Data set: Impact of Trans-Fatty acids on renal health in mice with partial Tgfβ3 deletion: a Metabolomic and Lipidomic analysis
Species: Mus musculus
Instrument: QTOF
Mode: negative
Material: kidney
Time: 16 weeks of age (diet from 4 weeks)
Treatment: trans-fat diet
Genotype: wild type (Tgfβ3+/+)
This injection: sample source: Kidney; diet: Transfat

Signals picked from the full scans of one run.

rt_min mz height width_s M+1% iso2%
19.34 213.916 1.1e3 34 - -
19.36 598.007 1.4e3 248 - -
19.38 293.987 3.1e3 295 - -
19.38 521.992 2.4e3 262 - -
19.38 682.057 1.7e3 312 - -
19.39 1098.187 1.4e3 217 68 -
19.39 118.943 1.2e3 38 - -
19.41 1102.142 2.1e3 171 - -
19.41 1094.928 2.0e3 503 - -
19.44 339.988 3.1e3 290 - -
19.44 672.027 1.3e3 217 - -
19.44 671.029 1.1e3 196 - -
19.44 467.917 1.1e3 125 - -
19.46 181.926 1.9e3 393 - -
19.48 110.981 1.3e3 95 - -
19.48 129.976 1.2e3 35 - -
19.49 1114.149 2.0e3 183 - -
19.51 523.989 1.6e3 231 - -
19.51 329.958 1.4e3 126 - -
19.51 378.080 1.0e3 43 - -
19.51 191.931 9.6e2 27 - -
19.53 144.959 1.0e3 8 - -
19.53 207.920 1.0e3 26 - -
19.54 608.038 1.7e3 293 - -
19.54 356.030 1.4e3 157 - -
19.56 597.010 1.2e3 189 - -
19.58 396.891 1.1e3 33 - -
19.58 126.936 1.0e3 36 - -
19.59 376.950 1.6e3 223 - -
19.61 386.983 1.4e3 292 - -
19.61 336.859 1.1e3 11 - -
19.61 267.935 9.8e2 11 - -
19.63 121.029 1.1e3 15 - -
19.63 369.011 1.0e3 62 - -
19.66 794.432 2.8e3 11 41 66
19.66 814.489 2.2e3 12 55 -
19.66 176.909 1.0e3 32 - -
19.68 207.972 1.1e3 209 - -
19.69 990.634 1.2e3 41 64 -
19.69 726.098 1.2e3 130 - -
19.73 1124.170 3.1e3 185 - -
19.73 182.897 1.3e3 117 - -
19.73 68.996 1.1e3 25 - -
19.76 1006.621 1.0e3 42 - -
19.78 336.860 1.3e3 6 - -
19.78 1007.622 1.1e3 37 - -
19.79 596.010 2.1e3 279 - -
19.81 265.972 3.0e3 445 - -
19.81 1116.141 2.1e3 168 - -
19.81 684.607 1.7e3 10 49 41
19.81 1128.166 1.3e3 187 - -
19.81 799.672 1.1e3 38 - -
19.83 711.626 2.6e3 10 59 -
19.83 648.630 1.2e3 12 - -
19.84 928.681 2.9e3 43 - -
19.84 1004.614 1.8e3 48 - -
19.84 861.541 1.0e3 7 - -
19.84 402.976 1.0e3 70 - -
19.86 889.120 1.0e3 140 - -
19.88 176.909 1.0e3 11 - -
19.89 929.684 1.2e3 49 - -
19.89 68.996 1.1e3 7 - -
19.91 1118.138 1.5e3 157 - -
19.91 888.118 1.4e3 341 - -
19.91 178.992 1.0e3 10 - -
19.93 995.664 1.5e3 46 - -
19.93 820.065 1.1e3 21 - -
19.94 1005.618 2.0e3 51 - -
19.94 862.699 1.7e3 35 - -
19.94 174.908 1.1e3 11 - -
19.96 180.917 2.0e3 137 - -
19.96 297.047 9.8e2 41 - -
19.98 1027.601 1.0e3 26 - -
20.03 1175.164 1.8e3 134 - -
20.03 1171.211 1.3e3 166 - -
20.03 954.104 1.3e3 282 - -
20.04 918.670 2.5e3 16 55 -
20.08 148.917 1.2e3 20 - -
20.08 152.897 1.1e3 10 - -
20.08 1036.993 9.7e2 132 - -
20.13 397.227 1.1e3 25 - -
20.13 201.895 1.1e3 38 - -
20.13 160.976 1.1e3 8 - -
20.14 139.890 1.1e3 15 - -
20.14 175.961 1.0e3 24 - -
20.18 110.979 1.6e3 34 - -
20.18 745.048 1.2e3 142 - -
20.18 384.862 9.9e2 9 - -
20.21 100.953 2.5e3 17 - -
20.23 294.954 1.1e3 12 - -
20.23 170.988 1.0e3 16 - -
20.23 350.861 1.0e3 40 - -
20.24 250.984 1.0e3 20 - -
20.28 330.954 2.2e3 139 - -
20.28 363.927 1.1e3 152 - -
20.29 301.932 2.0e3 248 - -
20.29 1170.211 1.3e3 174 - -
20.29 96.939 1.1e3 13 - -
20.31 324.890 1.3e3 76 - -
20.31 953.107 1.0e3 156 - -
20.33 255.941 1.7e3 246 - -
20.33 377.948 1.4e3 118 - -
20.38 256.934 2.0e3 284 - -
20.38 147.011 1.3e3 17 - -
20.38 740.677 1.1e3 20 - -
20.39 534.019 1.9e3 287 - -
20.41 402.975 1.1e3 58 - -
20.41 805.070 9.7e2 71 - -
20.46 336.870 1.8e3 23 - -
20.48 880.085 1.3e3 190 - -
20.48 152.901 1.3e3 17 - -
20.49 489.827 9.8e2 6 - -
20.51 460.001 2.3e3 288 - -
20.51 1172.205 1.4e3 136 - -
20.53 1184.192 2.0e3 149 - -
20.53 744.049 1.5e3 285 - -
20.53 456.006 1.1e3 13 - -
20.54 152.899 1.2e3 22 - -
20.54 178.950 1.0e3 6 - -
20.56 1174.165 1.9e3 157 - -
20.56 670.030 1.8e3 287 - -
20.56 430.010 1.2e3 70 - -
20.56 248.883 1.1e3 70 - -
20.56 178.992 1.0e3 8 - -
20.58 272.866 1.1e3 8 - -
20.59 444.017 1.5e3 287 - -
20.59 1162.176 1.0e3 77 - -
20.59 462.879 1.0e3 50 - -
20.59 340.203 1.0e3 18 - -
20.61 1185.193 1.8e3 163 - -
20.61 1187.188 1.3e3 163 - -
20.61 1192.157 1.2e3 119 - -
20.63 1188.170 1.6e3 170 - -
20.63 631.964 1.1e3 28 - -
20.63 384.863 1.0e3 7 - -
20.64 1178.156 1.2e3 165 - -
20.64 162.933 9.8e2 26 - -
20.66 1186.189 1.9e3 167 - -
20.66 123.878 1.4e3 194 - -
20.66 144.869 9.8e2 11 - -
20.68 426.891 1.3e3 350 - -
20.68 129.976 1.2e3 84 - -
20.69 225.916 1.5e3 356 - -
20.69 152.898 1.4e3 16 - -
20.69 1166.133 1.0e3 39 - -
20.69 1118.139 9.6e2 8 - -
20.71 1198.189 2.3e3 166 - -
20.71 1189.166 1.5e3 158 - -
20.71 176.909 1.2e3 69 - -
20.71 384.935 1.0e3 13 - -
20.71 398.034 9.9e2 23 - -
20.73 1176.161 2.2e3 168 - -
20.73 336.860 2.0e3 10 - -
20.73 336.878 1.7e3 9 - -
20.74 1191.159 1.4e3 125 - -
20.76 143.937 1.4e3 66 - -
20.76 952.107 1.3e3 285 - -
20.81 291.885 1.3e3 24 - -
20.81 745.048 1.1e3 65 - -
20.81 218.983 1.1e3 61 - -
20.81 895.945 1.0e3 31 - -
20.81 800.118 9.9e2 171 - -
20.83 476.829 1.3e3 6 - -
20.83 416.850 1.2e3 10 - -
20.83 480.816 1.1e3 7 - -
20.83 344.862 9.7e2 17 - -
20.84 270.973 1.1e3 58 - -
20.86 368.006 1.2e3 153 - -
20.86 746.045 1.2e3 264 - -
20.89 1177.160 1.7e3 169 - -
20.89 430.010 1.1e3 20 - -
20.91 656.032 1.2e3 175 - -
20.91 321.892 1.1e3 8 - -
20.93 293.879 1.1e3 4 - -
20.93 742.075 1.0e3 23 - -
20.94 518.037 1.3e3 204 - -
20.94 307.969 1.3e3 9 - -
20.94 239.905 1.2e3 39 - -
20.96 1190.161 1.7e3 150 - -
20.98 329.958 1.4e3 151 - -
20.98 201.894 1.1e3 29 - -
20.98 330.896 9.8e2 17 - -
20.99 341.109 1.2e3 267 - -
20.99 303.882 1.2e3 25 - -
20.99 88.934 9.7e2 11 - -
21.01 336.866 2.4e3 15 - -
21.03 573.789 1.2e3 15 - -
21.03 371.958 1.0e3 99 - -
21.03 233.946 9.8e2 13 - -
21.04 1201.187 1.5e3 182 - -
21.04 144.870 1.2e3 33 - -
21.04 1027.125 9.8e2 38 - -
21.06 340.985 1.7e3 321 - -
21.08 342.845 1.3e3 10 - -
21.09 1200.187 2.3e3 172 - -
21.09 274.863 1.1e3 54 - -
21.11 216.871 1.3e3 46 - -
21.11 116.986 1.2e3 34 - -
21.11 1202.185 1.2e3 147 - -
21.11 356.029 1.2e3 12 - -
21.11 806.065 1.2e3 255 - -
21.11 404.857 1.1e3 27 - -
21.11 191.001 1.1e3 29 - -
21.13 143.940 1.3e3 6 - -
21.13 310.859 1.0e3 36 - -
21.14 815.101 1.2e3 216 - -
21.14 254.987 9.7e2 13 - -
21.16 281.951 9.9e2 25 - -
21.16 148.945 9.9e2 9 - -
21.18 311.962 1.4e3 353 - -
21.18 151.894 1.2e3 50 - -
21.18 239.946 1.1e3 15 - -
21.18 128.932 1.0e3 30 - -
21.19 233.946 1.2e3 12 - -
21.19 221.025 1.0e3 18 - -
21.21 1199.189 2.2e3 170 - -
21.21 166.922 1.1e3 32 - -
21.21 252.996 1.0e3 12 - -
21.23 310.965 2.5e3 410 - -
21.23 180.916 2.0e3 32 - -
21.24 1259.212 1.6e3 155 - -
21.24 1251.179 1.3e3 166 96 -
21.24 573.788 1.0e3 15 - -
21.26 293.878 1.3e3 30 - -
21.28 1249.183 1.5e3 159 - -
21.28 232.893 1.2e3 21 - -
21.28 129.976 1.2e3 51 - -
21.29 219.967 2.7e3 358 - -
21.29 1246.221 1.2e3 21 75 -
21.29 368.005 1.0e3 8 - -
21.29 390.875 1.0e3 13 - -
21.29 367.902 9.7e2 23 - -
21.31 236.949 1.5e3 149 - -
21.31 805.069 1.1e3 52 - -
21.31 149.908 1.1e3 39 - -
21.31 291.888 1.0e3 14 - -
21.31 484.830 9.8e2 8 - -
21.33 248.882 1.6e3 43 - -
21.33 377.947 1.1e3 26 - -
21.33 418.848 1.0e3 28 - -
21.33 276.898 9.9e2 16 - -
21.34 552.796 9.8e2 12 - -
21.36 236.927 1.1e3 11 - -
21.38 84.939 1.2e3 9 - -
21.38 511.822 1.1e3 52 - -
21.39 147.965 3.1e3 513 - -
21.39 281.951 1.1e3 30 - -
21.43 337.868 1.2e3 52 - -
21.43 229.916 1.1e3 13 - -
21.43 1160.176 1.0e3 9 - -
21.43 879.088 1.0e3 25 - -
21.43 480.814 9.7e2 38 - -
21.44 121.029 1.3e3 12 - -
21.44 742.077 1.1e3 27 - -
21.44 393.895 1.0e3 18 - -
21.46 202.934 1.8e3 114 - -
21.46 494.875 1.4e3 416 - -
21.46 768.709 1.3e3 23 - -
21.48 266.151 1.1e3 13 - -
21.48 1037.155 1.1e3 46 - -
21.48 889.119 1.1e3 120 - -
21.48 369.011 9.7e2 13 - -
21.49 289.936 1.1e3 88 - -
21.51 178.951 1.3e3 55 - -
21.51 174.908 1.0e3 7 - -
21.51 439.821 1.0e3 7 - -
21.53 307.970 1.1e3 7 - -
21.53 597.009 1.0e3 16 - -
21.53 216.870 9.8e2 13 - -
21.53 652.080 9.7e2 9 - -
21.54 252.997 1.2e3 11 - -
21.56 157.931 1.4e3 39 - -
21.56 250.983 1.2e3 233 - -
21.56 224.907 1.2e3 14 - -
21.56 688.758 1.1e3 46 - -
21.56 303.883 1.0e3 13 - -
21.56 257.918 9.9e2 17 - -
21.58 303.862 1.5e3 242 - -
21.58 573.789 1.2e3 19 - -
21.58 151.893 1.1e3 39 - -
21.58 312.172 9.7e2 17 - -
21.59 295.992 2.2e3 314 - -
21.59 328.980 1.3e3 7 - -
21.59 402.976 1.0e3 22 - -
21.61 1273.209 1.7e3 160 - -
21.61 233.946 1.2e3 38 - -
21.61 700.964 9.7e2 11 - -
21.63 267.934 1.2e3 62 - -
21.63 741.081 1.2e3 202 - -
21.64 730.051 1.4e3 251 60 75
21.64 467.916 1.0e3 50 - -
21.64 166.923 1.0e3 18 - -
21.64 216.873 9.8e2 6 - -
21.64 224.965 9.8e2 11 - -
21.68 294.954 1.1e3 21 - -
21.68 206.942 9.9e2 4 - -
21.68 267.970 9.8e2 10 - -
21.68 1112.172 9.7e2 20 - -
21.69 455.791 1.7e3 163 - -
21.71 1250.180 1.7e3 137 - -
21.71 1258.211 1.6e3 154 - -
21.71 117.936 1.4e3 83 - -
21.71 96.939 1.3e3 30 - -
21.71 451.969 1.3e3 237 - -
21.71 404.860 1.1e3 12 - -
21.71 174.998 1.1e3 16 - -
21.71 1244.228 1.0e3 87 - -
21.71 1265.178 1.0e3 30 - -
21.71 352.925 9.9e2 4 - -
21.73 1036.994 1.1e3 73 - -
21.74 1274.207 1.7e3 151 - -
21.74 1261.207 1.3e3 132 - -
21.74 393.895 1.0e3 27 - -
21.74 742.075 9.8e2 13 - -
21.76 804.069 1.5e3 260 - -
21.76 204.891 1.2e3 73 - -
21.76 1245.229 1.1e3 117 - -
21.76 56.964 9.7e2 17 - -
21.76 390.877 9.7e2 15 - -
21.78 248.883 1.5e3 33 - -
21.79 191.951 3.6e3 754 - -
21.79 148.948 1.1e3 15 - -
21.81 1272.208 1.6e3 152 - -
21.83 1248.186 1.4e3 146 - -
21.83 1262.192 1.3e3 139 - -
21.83 236.928 1.1e3 4 - -
21.84 88.934 1.2e3 19 - -
21.84 337.866 1.1e3 8 - -
21.84 206.942 1.1e3 10 - -
21.86 1275.206 1.4e3 148 - -
21.86 195.948 1.1e3 11 - -
21.88 622.771 1.0e3 10 - -
21.88 132.940 1.0e3 13 - -
21.89 350.861 1.9e3 254 - -
21.89 116.986 1.3e3 26 - -
21.89 1264.181 1.2e3 134 - -
21.91 70.999 1.1e3 19 - -
21.91 344.861 1.1e3 31 - -
21.93 144.870 1.3e3 101 - -
21.93 191.000 1.2e3 26 - -
21.93 148.940 1.2e3 11 - -
21.94 136.863 1.2e3 337 - -
21.94 460.991 1.0e3 11 - -
21.94 1052.636 9.9e2 10 - -
21.96 291.883 1.3e3 30 - -
21.96 498.786 1.0e3 7 - -
21.96 478.823 9.7e2 6 - -
21.98 325.903 1.0e3 6 - -
21.98 229.915 9.7e2 14 - -
21.99 552.794 1.3e3 119 - -
21.99 880.084 1.1e3 47 - -
22.01 518.035 1.1e3 18 - -
22.01 1265.179 1.0e3 31 - -
22.03 216.871 1.5e3 33 - -
22.03 608.803 1.1e3 29 - -
22.03 390.875 1.0e3 10 - -
22.03 416.848 9.8e2 25 - -
22.04 591.767 1.1e3 104 - -
22.04 398.884 9.7e2 12 - -
22.06 341.109 1.2e3 44 - -
22.06 815.100 1.1e3 56 - -
22.06 726.098 1.0e3 71 - -
22.08 1263.187 1.2e3 109 - -
22.08 439.816 1.2e3 66 - -
22.08 94.981 1.1e3 7 - -
22.08 1346.226 9.9e2 30 - -
22.08 732.049 9.8e2 16 - -
22.09 219.951 1.3e3 11 - -
22.09 404.855 1.2e3 44 - -
22.09 742.074 1.0e3 12 - -
22.11 204.891 1.3e3 268 - -
22.11 352.924 1.0e3 25 - -
22.11 963.136 1.0e3 35 - -
22.11 452.849 9.7e2 13 - -
22.13 306.860 1.6e3 148 - -
22.13 618.780 1.3e3 85 - -
22.13 166.922 1.1e3 18 - -
22.14 337.868 1.4e3 92 - -
22.14 297.827 1.0e3 39 - -
22.14 257.921 9.9e2 17 - -
22.16 188.947 2.1e3 193 - -
22.16 170.988 1.9e3 136 - -
22.16 1260.209 1.6e3 145 - -
22.16 878.088 1.4e3 266 - -
22.16 123.878 1.3e3 29 - -
22.16 303.883 1.1e3 15 - -
22.16 874.135 9.7e2 6 - -
22.18 202.938 1.8e3 26 - -
22.18 180.916 1.8e3 9 - -
22.19 412.895 1.1e3 40 - -
22.21 344.859 1.1e3 42 - -
22.21 330.895 1.1e3 66 - -
22.21 118.897 1.1e3 8 - -
22.21 1246.223 1.0e3 77 - -
22.21 243.890 9.7e2 9 - -
22.23 489.827 1.2e3 78 - -
22.23 232.892 1.0e3 13 - -
22.24 375.843 3.0e3 711 - -
22.24 308.860 2.1e3 220 - -
22.24 148.941 1.2e3 9 - -
